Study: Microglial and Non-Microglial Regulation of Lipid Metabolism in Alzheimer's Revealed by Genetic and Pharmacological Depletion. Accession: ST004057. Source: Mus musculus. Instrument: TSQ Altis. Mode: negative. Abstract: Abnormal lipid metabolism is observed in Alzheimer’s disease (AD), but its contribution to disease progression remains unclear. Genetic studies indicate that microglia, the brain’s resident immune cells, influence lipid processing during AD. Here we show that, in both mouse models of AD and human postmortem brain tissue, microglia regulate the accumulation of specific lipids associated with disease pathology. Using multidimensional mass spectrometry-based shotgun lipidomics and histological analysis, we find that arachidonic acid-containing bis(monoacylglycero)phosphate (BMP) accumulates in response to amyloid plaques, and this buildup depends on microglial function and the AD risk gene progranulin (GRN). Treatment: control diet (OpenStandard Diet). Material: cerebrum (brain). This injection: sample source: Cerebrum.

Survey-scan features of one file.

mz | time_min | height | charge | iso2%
925.2 | 0.41 | 9.7e4 | 1 | -
641.4 | 0.41 | 9.7e4 | - | -
781.6 | 0.41 | 9.6e4 | - | -
843.5 | 0.41 | 9.5e4 | - | -
676.5 | 0.41 | 9.2e4 | - | -
502.5 | 0.41 | 9.1e4 | - | -
631.8 | 0.41 | 8.6e4 | - | -
632.6 | 0.41 | 8.2e4 | - | -
881.5 | 0.41 | 8.0e4 | - | -
696.5 | 0.41 | 8.0e4 | - | -
639.4 | 0.41 | 7.8e4 | - | -
688.3 | 0.41 | 7.8e4 | - | -
961.5 | 0.41 | 7.1e4 | - | -
740.5 | 0.41 | 6.1e4 | - | -
695.9 | 0.41 | 5.8e4 | - | -
870.8 | 0.41 | 5.7e4 | - | -
976.6 | 0.41 | 5.6e4 | - | -
895.7 | 0.41 | 5.3e4 | - | -
994.2 | 0.41 | 3.6e4 | - | -
985.1 | 0.41 | 3.3e4 | - | -
831.6 | 0.42 | 1.3e5 | - | -
715.7 | 0.42 | 1.2e5 | - | -
805.7 | 0.42 | 1.2e5 | - | -
520.7 | 0.42 | 1.2e5 | - | -
798.6 | 0.42 | 1.1e5 | 1 | -
802.7 | 0.42 | 1.0e5 | - | -
758.6 | 0.42 | 9.9e4 | - | -
714.7 | 0.42 | 9.8e4 | - | -
618.9 | 0.42 | 9.8e4 | - | -
565.5 | 0.42 | 9.6e4 | - | -
713.1 | 0.42 | 8.8e4 | - | -
606.4 | 0.42 | 8.6e4 | - | -
732.2 | 0.42 | 8.4e4 | - | -
661.2 | 0.42 | 8.4e4 | - | -
637.6 | 0.42 | 8.2e4 | - | -
649.5 | 0.42 | 7.9e4 | - | -
643.0 | 0.42 | 6.9e4 | - | -
898.3 | 0.42 | 6.6e4 | - | -
585.2 | 0.42 | 6.4e4 | - | -
648.8 | 0.42 | 6.3e4 | - | -
731.2 | 0.42 | 5.9e4 | - | -
805.1 | 0.42 | 5.1e4 | - | -
962.9 | 0.42 | 4.4e4 | - | -
966.0 | 0.42 | 3.8e4 | - | -
904.6 | 0.43 | 4.2e5 | 1 | -
918.6 | 0.43 | 2.8e5 | 1 | -
926.6 | 0.43 | 2.5e5 | 1 | -
922.6 | 0.43 | 2.4e5 | 1 | -
924.6 | 0.43 | 2.3e5 | 1 | -
920.6 | 0.43 | 2.1e5 | 1 | -
917.6 | 0.43 | 2.1e5 | - | -
718.7 | 0.43 | 1.4e5 | - | -
956.6 | 0.43 | 1.3e5 | 1 | -
930.5 | 0.43 | 1.3e5 | - | -
916.8 | 0.43 | 1.3e5 | - | -
928.6 | 0.43 | 1.2e5 | 1 | -
958.6 | 0.43 | 1.1e5 | - | -
932.3 | 0.43 | 1.1e5 | - | -
938.4 | 0.43 | 1.1e5 | 1 | -
948.6 | 0.43 | 1.0e5 | 1 | -
915.4 | 0.43 | 9.4e4 | - | -
573.9 | 0.43 | 8.9e4 | - | -
937.6 | 0.43 | 8.6e4 | - | -
910.6 | 0.43 | 8.5e4 | - | -
628.0 | 0.43 | 8.2e4 | - | -
901.8 | 0.43 | 7.9e4 | - | -
902.7 | 0.43 | 7.6e4 | - | -
712.1 | 0.43 | 6.7e4 | - | -
934.6 | 0.43 | 6.4e4 | - | -
979.0 | 0.43 | 6.1e4 | - | -
689.1 | 0.43 | 5.9e4 | - | -
855.7 | 0.43 | 5.3e4 | - | -
859.9 | 0.43 | 3.6e4 | - | -
537.3 | 0.43 | 8.2e4 | - | -
589.9 | 0.43 | 6.9e4 | - | -
986.9 | 0.45 | 3.2e4 | 1 | -
959.1 | 0.46 | 4.0e4 | - | -
999.5 | 0.46 | 3.2e4 | - | -
